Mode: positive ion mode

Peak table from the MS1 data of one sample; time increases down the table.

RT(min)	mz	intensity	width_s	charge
6.42	147.982	4.1e0	4	-
6.43	128.952	7.2e1	10	-
6.44	171.997	2.8e1	4	-
6.44	126.960	1.1e1	6	-
6.46	112.521	7.1e0	5	-
6.46	639.159	5.1e0	5	-
6.47	139.997	2.0e1	4	-
6.47	182.986	1.6e1	2	-
6.48	186.964	5.0e1	8	-
6.48	100.512	1.9e1	5	-
6.49	169.986	2.2e1	6	-
6.50	1746.198	4.1e0	5	-
6.51	154.999	2.2e1	5	-
6.51	117.941	1.1e1	4	-
6.52	141.966	6.6e1	12	-
6.52	509.155	4.1e0	3	-
6.53	128.956	7.7e1	6	-
6.55	100.507	1.8e1	8	-
6.55	102.092	9.1e0	5	-
6.56	186.964	4.4e1	3	-
6.58	110.021	2.1e1	5	-
6.60	113.965	7.1e1	3	-
6.60	115.969	2.4e1	3	-
6.60	142.963	8.1e0	4	-
6.60	143.970	1.5e1	3	-
6.61	137.987	9.1e0	5	-
6.62	258.919	7.3e0	6	-
6.62	805.272	5.8e0	4	-
6.63	145.935	2.0e1	5	-
6.63	1048.286	6.8e0	3	-
6.65	128.954	8.0e1	4	-
6.65	114.077	1.3e1	4	-
6.65	241.889	1.5e1	3	-
6.67	186.963	6.1e1	4	-
6.67	139.031	1.1e1	4	-
6.71	102.507	6.1e0	4	-
6.72	141.966	6.6e1	3	-
6.74	102.042	7.1e0	5	-
6.75	111.513	7.2e0	4	-
6.75	1285.996	7.1e0	4	-
6.76	258.896	1.4e1	5	-
6.77	139.995	1.9e1	7	-
6.77	112.955	1.3e1	5	-
6.77	126.972	1.0e1	4	-
6.78	172.976	9.1e0	5	-
6.78	100.011	7.1e0	4	-
6.80	110.020	2.7e1	8	-
6.80	241.886	1.5e1	5	-
6.80	1023.694	3.0e0	5	-
6.81	130.968	8.0e1	3	-
6.82	113.019	7.7e0	5	-
6.82	112.018	4.3e1	28	-
6.83	139.035	9.3e0	6	-
6.84	141.966	5.7e1	4	-
6.84	139.990	1.8e1	4	-
6.86	131.978	1.0e1	9	-
6.87	156.973	1.6e1	9	-
6.87	159.987	9.9e0	4	-
6.87	236.963	5.8e0	2	-
6.90	1461.538	2.4e1	3	-
6.90	139.983	2.0e1	7	-
6.90	117.950	1.3e1	4	-
6.92	128.956	8.3e1	26	-
6.93	137.989	8.6e0	3	-
6.94	100.511	2.7e1	23	-
6.95	111.985	2.8e1	5	-
6.95	114.970	1.4e1	8	-
6.95	114.076	7.6e0	4	-
6.95	102.027	7.1e0	4	-
6.96	147.973	5.1e0	4	-
6.98	599.308	2.1e1	6	-
6.98	184.987	1.8e1	5	-
6.98	131.976	8.1e0	5	-
6.98	313.283	1.3e1	4	-
7.01	497.148	4.5e1	5	-
7.02	110.019	2.9e1	8	-
7.02	171.993	2.0e1	5	-
7.02	111.521	1.0e1	5	-
7.02	102.025	4.1e0	4	-
7.04	112.518	7.6e0	6	-
7.04	113.016	7.2e0	6	-
7.05	130.972	9.5e1	27	-
7.06	128.952	6.4e1	4	-
7.06	183.003	1.1e1	5	-
7.07	141.967	7.4e1	3	-
7.07	303.900	1.4e1	4	-
7.08	111.986	3.4e1	3	-
7.08	714.057	1.7e1	3	-
7.08	100.507	1.3e1	6	-
7.09	114.971	1.7e1	5	-
7.09	101.507	5.9e0	3	-
7.11	102.025	6.1e0	4	-
7.13	301.076	5.4e1	4	-
7.13	241.893	1.9e1	4	-
7.13	126.962	1.1e1	5	-
7.14	1461.689	3.0e1	6	-
7.15	383.162	4.3e1	6	-
7.15	128.959	7.6e1	3	-
7.15	195.141	6.7e1	6	-
7.16	149.138	2.9e1	5	-
